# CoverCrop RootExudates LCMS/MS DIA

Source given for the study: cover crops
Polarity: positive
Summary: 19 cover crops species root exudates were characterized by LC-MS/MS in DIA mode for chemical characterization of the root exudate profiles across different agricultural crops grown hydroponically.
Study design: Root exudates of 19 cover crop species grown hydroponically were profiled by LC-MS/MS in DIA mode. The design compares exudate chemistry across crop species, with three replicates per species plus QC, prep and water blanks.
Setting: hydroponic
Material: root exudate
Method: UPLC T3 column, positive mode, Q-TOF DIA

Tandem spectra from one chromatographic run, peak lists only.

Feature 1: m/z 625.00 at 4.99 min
x = 91.054; i = 164
x = 149.024; i = 199
x = 184.073; i = 310
x = 271.061; i = 775
x = 290.248; i = 166
x = 302.212; i = 160
x = 362.280; i = 194
x = 365.194; i = 202
x = 367.209; i = 354
x = 421.111; i = 163
x = 553.319; i = 999
x = 554.322; i = 242
x = 567.298; i = 220
x = 568.319; i = 169

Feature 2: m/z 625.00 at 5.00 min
x = 91.055; i = 159
x = 104.107; i = 195
x = 149.024; i = 205
x = 184.074; i = 354
x = 226.159; i = 168
x = 271.061; i = 923
x = 365.193; i = 195
x = 367.208; i = 385
x = 441.246; i = 149
x = 450.293; i = 250
x = 553.320; i = 999
x = 554.322; i = 242
x = 567.298; i = 294
x = 568.318; i = 233

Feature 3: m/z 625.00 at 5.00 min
x = 91.055; i = 204
x = 104.107; i = 207
x = 149.024; i = 227
x = 184.074; i = 430
x = 226.160; i = 236
x = 271.061; i = 999
x = 362.281; i = 495
x = 365.194; i = 261
x = 367.209; i = 444
x = 441.245; i = 235
x = 450.293; i = 486
x = 553.319; i = 839
x = 567.299; i = 386
x = 568.317; i = 290

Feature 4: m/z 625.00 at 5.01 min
x = 91.055; i = 143
x = 166.086; i = 138
x = 184.074; i = 223
x = 208.112; i = 153
x = 209.120; i = 165
x = 271.061; i = 410
x = 362.280; i = 999
x = 363.283; i = 229
x = 365.194; i = 148
x = 367.209; i = 271
x = 441.245; i = 182
x = 450.293; i = 439
x = 553.319; i = 338
x = 567.299; i = 202

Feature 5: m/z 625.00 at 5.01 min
x = 166.086; i = 71
x = 184.074; i = 85
x = 271.061; i = 100
x = 273.195; i = 75
x = 344.270; i = 110
x = 345.259; i = 78
x = 362.281; i = 999
x = 363.284; i = 229
x = 367.209; i = 95
x = 441.245; i = 88
x = 450.294; i = 189
x = 506.193; i = 76
x = 553.320; i = 152
x = 567.300; i = 71

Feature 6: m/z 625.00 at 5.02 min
x = 91.054; i = 45
x = 166.086; i = 44
x = 184.074; i = 47
x = 273.196; i = 63
x = 291.206; i = 53
x = 344.270; i = 110
x = 345.258; i = 82
x = 362.281; i = 999
x = 363.284; i = 235
x = 367.210; i = 46
x = 441.245; i = 54
x = 450.294; i = 77
x = 506.194; i = 48
x = 553.319; i = 114

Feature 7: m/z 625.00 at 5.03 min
x = 91.054; i = 40
x = 149.023; i = 36
x = 161.060; i = 44
x = 184.074; i = 36
x = 273.196; i = 63
x = 291.206; i = 49
x = 344.270; i = 109
x = 345.259; i = 85
x = 362.280; i = 999
x = 363.284; i = 225
x = 367.209; i = 35
x = 441.247; i = 42
x = 450.294; i = 34
x = 553.320; i = 111

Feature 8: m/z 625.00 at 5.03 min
x = 91.055; i = 59
x = 149.024; i = 64
x = 161.060; i = 74
x = 184.074; i = 47
x = 207.067; i = 42
x = 273.196; i = 64
x = 291.205; i = 49
x = 344.270; i = 106
x = 345.259; i = 80
x = 362.281; i = 999
x = 363.284; i = 230
x = 406.217; i = 73
x = 421.111; i = 42
x = 553.320; i = 150

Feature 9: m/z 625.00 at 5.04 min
x = 91.054; i = 108
x = 149.024; i = 149
x = 161.060; i = 149
x = 184.073; i = 93
x = 207.066; i = 90
x = 229.048; i = 85
x = 344.269; i = 98
x = 362.281; i = 999
x = 363.284; i = 220
x = 367.208; i = 85
x = 406.218; i = 145
x = 421.112; i = 90
x = 553.319; i = 229
x = 563.378; i = 78

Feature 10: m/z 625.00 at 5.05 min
x = 91.054; i = 279
x = 149.024; i = 480
x = 161.060; i = 407
x = 184.072; i = 260
x = 207.066; i = 294
x = 229.048; i = 283
x = 362.280; i = 999
x = 363.283; i = 202
x = 367.209; i = 227
x = 406.218; i = 277
x = 421.111; i = 280
x = 444.211; i = 278
x = 553.319; i = 334
x = 563.378; i = 317

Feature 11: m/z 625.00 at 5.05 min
x = 91.054; i = 506
x = 121.028; i = 266
x = 149.023; i = 999
x = 161.060; i = 720
x = 184.071; i = 401
x = 207.066; i = 633
x = 229.048; i = 650
x = 297.142; i = 303
x = 362.280; i = 536
x = 367.210; i = 369
x = 406.218; i = 313
x = 421.111; i = 598
x = 444.211; i = 593
x = 563.378; i = 581

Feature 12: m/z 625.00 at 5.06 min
x = 91.054; i = 556
x = 121.029; i = 279
x = 149.024; i = 999
x = 161.060; i = 849
x = 178.086; i = 270
x = 184.072; i = 327
x = 207.066; i = 633
x = 229.047; i = 642
x = 297.142; i = 254
x = 367.209; i = 336
x = 421.111; i = 629
x = 444.211; i = 491
x = 486.358; i = 300
x = 563.378; i = 455
